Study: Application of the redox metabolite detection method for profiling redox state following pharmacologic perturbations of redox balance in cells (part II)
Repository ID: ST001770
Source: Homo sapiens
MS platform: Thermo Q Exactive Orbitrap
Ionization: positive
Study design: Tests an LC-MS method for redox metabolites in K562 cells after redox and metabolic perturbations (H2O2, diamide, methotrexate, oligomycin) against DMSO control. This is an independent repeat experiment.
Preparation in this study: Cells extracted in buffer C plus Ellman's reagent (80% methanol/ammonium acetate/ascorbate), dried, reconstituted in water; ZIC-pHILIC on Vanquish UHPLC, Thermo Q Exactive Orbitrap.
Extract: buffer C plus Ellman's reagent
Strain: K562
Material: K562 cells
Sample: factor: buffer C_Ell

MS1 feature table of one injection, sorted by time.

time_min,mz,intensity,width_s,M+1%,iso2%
3.71,123.091,1.8e5,32,-,-
3.71,241.154,1.3e5,60,-,-
3.71,285.133,1.3e5,15,-,-
3.71,399.249,1.3e5,53,-,-
3.71,180.087,1.2e5,19,-,-
3.71,903.856,1.2e5,13,-,-
3.71,172.152,1.2e5,17,-,-
3.71,233.150,1.1e5,17,-,-
3.71,119.089,1.1e5,43,-,-
3.71,97.102,8.9e4,11,-,-
3.74,143.081,8.5e5,13,-,-
3.74,97.651,1.4e5,17,-,-
3.74,238.107,7.2e4,11,-,-
3.74,344.227,7.1e4,21,-,-
3.78,199.027,5.0e5,17,-,-
3.78,868.885,3.1e5,8,-,-
3.78,125.071,2.1e5,15,-,-
3.78,201.024,2.0e5,11,-,-
3.78,445.730,2.0e5,9,-,-
3.78,116.070,1.5e5,40,-,-
3.78,532.384,1.4e5,17,-,-
3.78,690.216,8.7e4,9,-,-
3.81,335.089,4.3e5,34,-,-
3.81,190.107,4.2e5,87,-,-
3.81,131.034,2.1e5,8,-,-
3.81,523.955,1.9e5,21,-,-
3.81,229.064,1.4e5,11,-,-
3.81,250.999,1.4e5,56,-,-
3.81,313.142,1.1e5,8,-,-
3.81,784.582,1.0e5,11,-,-
3.81,350.326,9.0e4,11,-,-
3.81,86.060,7.6e4,11,-,-
3.85,214.090,3.7e5,79,-,-
3.85,138.102,3.6e5,36,-,-
3.85,689.213,3.2e5,62,-,-
3.85,157.170,2.7e5,60,-,-
3.85,111.493,2.6e5,32,-,-
3.85,157.072,1.8e5,11,-,-
3.85,450.973,1.8e5,21,-,-
3.85,339.344,1.8e5,64,-,-
3.85,313.175,1.7e5,53,-,-
3.85,630.047,1.5e5,8,-,-
3.85,177.113,1.2e5,11,-,-
3.85,252.997,1.0e5,15,-,-
3.85,460.268,8.8e4,15,-,-
3.85,744.552,8.4e4,11,-,-
3.85,76.356,8.3e4,25,-,-
3.85,482.404,8.0e4,8,-,-
3.85,90.091,7.4e4,11,-,-
3.85,300.201,6.6e4,8,-,-
3.85,214.099,6.4e4,13,-,-
3.89,254.102,2.0e5,17,-,-
3.89,440.267,1.7e5,70,-,-
3.89,159.117,1.0e5,15,-,-
3.89,184.073,9.2e4,13,-,-
3.92,197.128,6.0e5,17,-,-
3.92,268.103,3.3e5,19,-,-
3.92,841.947,2.9e5,13,-,-
3.92,338.113,1.4e5,19,-,-
3.92,447.347,1.0e5,8,-,-
3.96,104.070,4.0e5,75,-,-
3.96,491.981,3.0e5,32,-,-
3.96,91.054,1.4e5,32,-,-
3.96,90.546,1.3e5,28,-,-
3.96,158.081,1.2e5,15,-,-
3.96,100.112,1.2e5,11,-,-
3.96,488.357,1.1e5,19,-,-
3.96,843.943,1.0e5,8,-,-
3.96,690.214,9.4e4,8,-,-
3.99,335.126,3.3e5,23,-,-
3.99,435.939,2.5e5,36,-,-
3.99,436.932,2.4e5,25,-,-
3.99,818.927,1.5e5,13,-,-
3.99,83.775,9.8e4,23,-,-
4.03,257.113,2.6e5,17,-,-
4.03,227.102,2.5e5,32,-,-
4.03,438.376,1.0e5,8,-,-
4.06,172.060,4.1e5,17,-,-
4.06,115.123,5.8e4,8,-,-
4.10,251.077,6.2e5,17,-,-
4.10,137.046,5.9e5,15,-,-
4.10,159.149,1.2e5,11,-,-
4.10,116.107,1.2e5,19,-,-
4.10,257.076,1.0e5,15,-,-
4.10,159.116,9.4e4,8,-,-
4.13,112.050,5.6e5,15,-,-
4.13,258.108,4.6e5,15,-,-
4.13,74.060,1.8e5,17,-,-
4.13,168.011,1.8e5,11,-,-
4.13,172.096,1.3e5,15,-,-
4.13,219.174,1.2e5,19,-,-
4.20,444.030,9.9e5,38,-,-
4.20,167.081,5.3e5,15,-,-
4.20,158.117,2.0e5,15,-,-
4.20,319.019,1.8e5,13,-,-
4.20,90.547,1.7e5,28,-,-
4.20,86.060,1.0e5,11,-,-
4.24,215.102,2.3e5,19,-,-
4.27,171.138,1.4e5,21,-,-
4.31,155.081,3.8e5,30,-,-
4.31,143.081,2.7e5,11,-,-
4.31,313.142,1.7e5,11,-,-
4.31,128.070,1.2e5,8,-,-
4.35,290.123,1.1e6,21,-,-
4.35,186.076,4.1e5,13,-,-
4.35,137.059,2.1e5,13,-,-
4.35,364.988,2.0e5,23,-,-
4.38,436.932,2.6e5,8,-,-
4.38,412.859,2.3e5,6,-,-
4.38,146.117,2.3e5,13,-,-
4.38,445.034,2.0e5,17,-,-
4.38,356.279,1.9e5,13,-,-
4.38,415.160,1.9e5,8,-,-
4.38,298.113,1.8e5,8,-,-
4.38,123.055,1.6e5,11,-,-
4.38,279.158,1.4e5,13,-,-
4.42,220.106,4.7e5,8,-,-
4.45,379.971,1.1e6,38,-,-
4.45,336.022,9.3e5,70,-,-
4.45,180.065,3.6e5,23,-,-
4.45,279.101,2.1e5,57,-,-
4.45,91.771,9.7e4,11,-,-
4.49,326.145,2.4e5,21,-,-
4.49,90.107,1.6e5,17,-,-
4.52,396.979,9.4e5,40,21,-
4.52,380.963,6.4e5,36,-,-
4.52,103.751,1.4e5,30,-,-
4.52,220.142,1.4e5,11,-,-
4.56,115.063,4.8e5,11,-,-
4.56,89.995,3.7e5,38,-,-
4.59,166.072,2.2e5,17,-,-
4.63,414.228,7.7e5,28,-,-
4.63,187.126,1.9e5,11,-,-
4.66,413.775,7.7e5,13,-,-
4.66,221.115,5.1e5,13,-,-
4.66,89.997,4.4e5,30,-,-
4.66,350.986,3.2e5,32,-,-
4.70,184.096,9.2e5,21,-,-
4.70,103.500,7.8e5,40,-,-
4.70,90.055,3.7e5,13,-,-
4.70,412.859,2.2e5,11,-,-
4.73,394.015,6.1e5,11,-,-
4.73,114.037,3.3e5,8,-,-
4.73,168.011,3.0e5,34,-,-
4.73,328.138,2.4e5,11,-,-
4.77,227.084,1.1e6,11,-,-
4.77,229.154,7.9e5,19,-,-
4.77,426.204,7.2e5,11,28,-
4.77,180.076,6.5e5,8,-,-
4.77,138.066,6.2e5,8,-,-
4.77,215.139,4.7e5,21,-,-
4.77,174.058,3.8e5,8,-,-
4.77,364.988,2.8e5,32,-,-
4.77,91.052,2.1e5,13,-,-
4.80,167.083,1.0e6,15,-,-
4.80,175.110,8.5e5,15,-,-
4.80,91.054,8.0e5,13,-,-
4.80,166.076,7.5e5,8,-,-
4.80,107.049,6.9e5,15,-,-
4.80,289.055,6.6e5,13,-,-
4.80,166.144,4.8e5,11,-,-
4.80,77.038,3.9e5,13,-,-
4.80,166.072,3.6e5,11,-,-
4.80,732.552,3.6e5,75,-,-
4.80,400.972,2.8e5,8,-,-
4.80,111.081,2.8e5,15,-,-
4.80,119.073,2.4e5,11,-,-
4.80,572.084,2.4e5,13,-,-
4.80,88.278,1.9e5,15,-,-
4.80,125.071,1.8e5,23,-,-
4.80,104.062,9.7e4,8,-,-
4.84,118.065,1.1e6,13,-,-
4.84,120.085,1.1e6,13,-,-
4.84,120.076,8.9e5,6,-,-
4.84,104.057,5.1e5,13,-,-
4.84,121.078,4.9e5,13,-,-
4.84,128.101,4.9e5,13,-,-
4.84,190.086,3.8e5,13,-,-
4.84,148.075,2.9e5,13,-,-
4.84,594.029,2.3e5,8,-,-
4.84,240.122,2.0e5,13,-,-
4.84,140.079,1.7e5,8,-,-
4.84,132.065,1.5e5,30,-,-
4.84,143.081,1.4e5,11,-,-
4.84,93.070,1.2e5,11,-,-
4.84,199.983,1.1e5,8,-,-
4.88,88.076,5.5e5,15,-,-
4.88,788.613,4.4e5,81,-,-
4.88,319.019,4.2e5,34,-,-
4.88,166.098,3.9e5,6,-,-
4.88,120.088,3.4e5,11,-,-
4.88,217.118,2.3e5,66,-,-
4.88,404.217,1.9e5,11,-,-
4.88,81.017,1.7e5,15,-,-
4.88,759.569,1.1e5,34,-,-
4.89,308.117,1.1e5,12,-,-
4.91,86.060,9.9e5,15,-,-
4.91,126.022,3.0e5,13,-,-
4.91,255.097,2.3e5,11,-,-
4.91,143.154,1.8e5,13,-,-
4.91,116.107,1.3e5,8,-,-
4.91,198.127,1.2e5,26,-,-
4.91,139.050,9.8e4,11,-,-
4.95,276.143,6.7e5,23,18,-
4.95,125.090,2.6e5,94,-,-
4.95,346.160,2.5e5,15,-,-
4.95,351.010,2.4e5,32,-,-
4.95,192.086,2.1e5,11,-,-
4.95,734.567,2.0e5,47,-,-
4.95,313.175,1.9e5,99,-,-
4.95,113.107,1.7e5,86,-,-
4.95,128.070,1.5e5,21,-,-
4.95,444.031,1.5e5,26,-,-
4.95,338.034,1.5e5,15,-,-
4.95,168.032,1.4e5,13,-,-
4.95,250.999,1.4e5,56,-,-
4.95,179.106,1.2e5,51,-,-
4.95,291.126,1.1e5,28,-,-
4.98,436.931,4.8e5,40,-,-
4.98,421.959,3.0e5,30,-,-
4.98,381.110,1.8e5,23,-,-
4.98,747.607,1.3e5,28,-,-
4.98,418.006,1.2e5,11,-,-
4.98,241.106,1.0e5,9,-,-
4.98,339.026,9.4e4,17,-,-
4.98,127.050,9.2e4,13,-,-
4.98,154.086,7.6e4,21,-,-
4.98,718.572,6.8e4,13,-,-
5.02,786.598,5.8e5,75,-,-
5.02,156.065,4.6e5,17,-,-
5.02,200.091,4.0e5,28,-,-
5.02,139.098,2.9e5,15,-,-
5.02,345.086,2.8e5,28,-,-
5.02,90.547,2.6e5,36,-,-
5.02,172.097,2.1e5,40,-,-
5.02,174.076,1.9e5,17,-,-
5.02,218.102,1.7e5,26,-,-
5.02,418.931,1.4e5,26,-,-
5.02,532.384,1.3e5,32,-,-
5.02,302.123,1.3e5,17,-,-
5.02,830.904,1.2e5,26,-,-
5.02,185.165,1.1e5,45,-,-
5.02,809.558,1.0e5,19,-,-
5.02,272.160,1.0e5,17,-,-
5.02,200.176,1.0e5,17,-,-
5.02,874.897,9.6e4,17,-,-
5.02,150.112,7.9e4,13,-,-
5.02,219.133,6.8e4,13,-,-
5.02,142.122,5.3e4,11,-,-
5.05,144.065,5.9e5,21,-,-
5.05,182.048,5.8e5,43,-,-
5.05,395.126,3.0e5,21,20,-
5.05,491.982,2.6e5,47,-,-
5.05,367.005,1.9e5,19,-,-
5.05,90.546,1.9e5,55,-,-
5.05,450.932,1.3e5,38,-,-
5.05,496.938,1.3e5,19,-,-
5.05,703.572,1.2e5,34,-,-
5.05,272.112,1.0e5,26,-,-
5.05,158.165,9.5e4,23,-,-
5.05,664.459,9.0e4,21,-,-
5.05,720.588,8.6e4,17,-,-
5.05,735.570,8.6e4,19,-,-
5.05,365.206,8.3e4,11,-,-
5.05,195.101,8.1e4,17,-,-
5.05,290.134,7.7e4,15,-,-
5.05,468.215,7.7e4,11,-,-
5.05,269.124,6.7e4,9,-,-
5.09,201.087,3.6e5,30,-,-
5.09,240.142,1.9e5,26,-,-
5.09,340.267,1.3e5,21,-,-
5.09,90.659,8.0e4,17,-,-
5.09,415.211,6.7e4,13,-,-
5.09,257.149,6.5e4,13,-,-
5.09,399.346,5.8e4,9,-,-
5.12,188.091,2.7e5,26,-,-
5.12,148.060,2.7e5,40,-,-
5.12,139.123,2.5e5,86,-,-
5.12,440.184,2.3e5,21,-,-
5.12,382.033,1.6e5,23,-,-
5.12,191.164,1.6e5,136,-,-
5.12,161.038,1.4e5,17,-,-
5.12,192.050,1.1e5,23,-,-
5.12,438.378,8.2e4,17,-,-
5.12,333.334,6.4e4,13,-,-
5.12,334.221,6.2e4,11,-,-
5.16,178.086,4.3e5,15,-,-
5.16,448.362,1.6e5,30,-,-
5.16,426.169,1.5e5,19,-,-
5.16,123.091,1.5e5,38,-,-
5.16,142.086,1.1e5,26,-,-
5.16,300.201,1.0e5,47,-,-
5.16,127.123,9.8e4,13,-,-
5.16,464.373,9.7e4,26,-,-
5.16,383.399,9.4e4,17,-,-
5.16,460.268,9.0e4,11,-,-
5.16,217.154,9.0e4,15,-,-
5.16,312.227,8.2e4,19,-,-
5.16,836.585,7.1e4,13,-,-
5.16,394.206,7.0e4,15,-,-
5.16,335.192,6.6e4,13,-,-
5.16,155.106,5.9e4,17,-,-
5.19,262.164,6.2e5,23,15,-
5.19,301.048,6.2e5,36,-,-
5.19,285.199,1.3e5,17,-,-
5.19,159.149,1.3e5,34,-,-
5.19,358.233,1.0e5,17,-,-
5.19,136.021,9.7e4,23,-,-
5.19,560.469,9.1e4,26,-,-
5.19,177.113,9.0e4,17,-,-
5.19,437.934,8.1e4,23,-,-
5.19,372.065,7.7e4,15,-,-
5.19,251.185,7.5e4,17,-,-
5.19,394.352,7.1e4,13,-,-
5.19,366.175,5.7e4,13,-,-
5.19,149.117,5.1e4,11,-,-
5.23,330.059,1.3e5,21,-,-
5.27,148.097,4.9e5,15,-,-
5.27,89.071,3.3e5,17,-,-
5.27,427.073,2.8e5,21,-,-
5.27,83.060,1.9e5,43,-,-
5.27,125.036,9.7e4,23,-,-
5.27,485.042,9.0e4,11,-,-
5.30,138.102,4.0e5,53,-,-
5.30,298.114,2.9e5,17,-,-
5.30,217.097,1.9e5,17,-,-
5.30,137.046,1.6e5,13,-,-
5.30,199.169,1.5e5,58,-,-
5.30,706.536,1.5e5,38,-,-
5.30,94.065,1.3e5,15,-,-
5.30,526.221,1.3e5,13,-,-
5.30,853.888,1.2e5,21,-,-
5.30,667.009,9.7e4,17,-,-
5.30,477.151,6.4e4,15,-,-
5.30,84.507,5.3e4,9,-,-
5.34,419.315,8.0e5,293,25,-
5.34,92.110,6.0e5,9,-,-
5.34,126.066,5.7e5,15,-,-
5.34,245.149,5.3e5,19,-,-
5.34,86.099,4.1e5,15,-,-
5.34,313.142,3.5e5,21,-,-
5.34,146.060,3.4e5,15,-,-
5.34,158.154,3.3e5,53,-,-
5.34,787.602,2.8e5,53,-,-
5.34,226.180,2.8e5,142,-,-
5.34,746.603,2.5e5,75,-,-
5.34,808.554,2.5e5,36,-,-
5.34,279.158,2.3e5,136,-,-
5.34,228.232,2.0e5,144,-,-
5.34,87.093,1.9e5,9,-,-
5.34,120.044,1.8e5,15,-,-
5.34,789.617,1.8e5,55,-,-
5.34,242.113,1.8e5,23,-,-
5.34,245.076,1.6e5,21,-,-
5.34,512.205,1.5e5,15,-,-
5.34,469.436,1.4e5,17,-,-
5.34,839.912,1.4e5,21,-,-
5.34,854.884,1.4e5,17,-,-
5.34,273.156,1.3e5,11,-,-
5.34,172.152,1.2e5,47,-,-
5.34,174.112,1.1e5,19,-,-
5.34,228.123,1.1e5,15,-,-
5.34,74.060,1.1e5,26,-,-
5.34,820.915,9.9e4,9,-,-
5.34,126.055,8.6e4,21,-,-
5.34,120.055,7.9e4,17,-,-
5.34,163.075,7.8e4,36,-,-
5.34,206.066,7.5e4,19,-,-
5.34,84.509,6.2e4,9,-,-
5.37,271.038,1.1e6,28,10,-
5.37,630.048,9.7e5,34,29,14
5.37,761.586,8.8e5,81,30,-
5.37,133.099,7.9e5,13,-,-
5.37,202.180,7.5e5,146,15,-
5.37,258.108,7.0e5,15,13,-
5.37,104.070,6.8e5,68,-,-
5.37,111.055,6.7e5,13,-,-
5.37,804.942,5.2e5,26,34,-
5.37,136.076,5.1e5,15,-,-
5.37,170.096,4.9e5,116,-,-
5.37,195.122,4.7e5,133,-,-
5.37,782.960,4.6e5,19,38,-
5.37,129.066,4.1e5,11,-,-
5.37,144.982,3.7e5,92,-,-
5.37,227.138,3.7e5,55,-,-
5.37,249.184,3.6e5,233,-,-
5.37,166.053,3.5e5,17,-,-
5.37,331.001,3.1e5,149,-,-
5.37,852.886,3.1e5,23,-,-
5.37,228.195,2.9e5,92,-,-
5.37,386.988,2.8e5,21,-,-
5.37,733.555,2.1e5,34,-,-
5.37,560.045,2.1e5,15,-,-
5.37,138.116,2.1e5,11,-,-
5.37,174.055,2.0e5,13,-,-
5.37,758.567,2.0e5,77,-,-
5.37,122.096,2.0e5,51,-,-
5.37,131.895,1.8e5,11,-,-
5.37,554.334,1.7e5,11,-,-
5.37,184.073,1.5e5,11,-,-
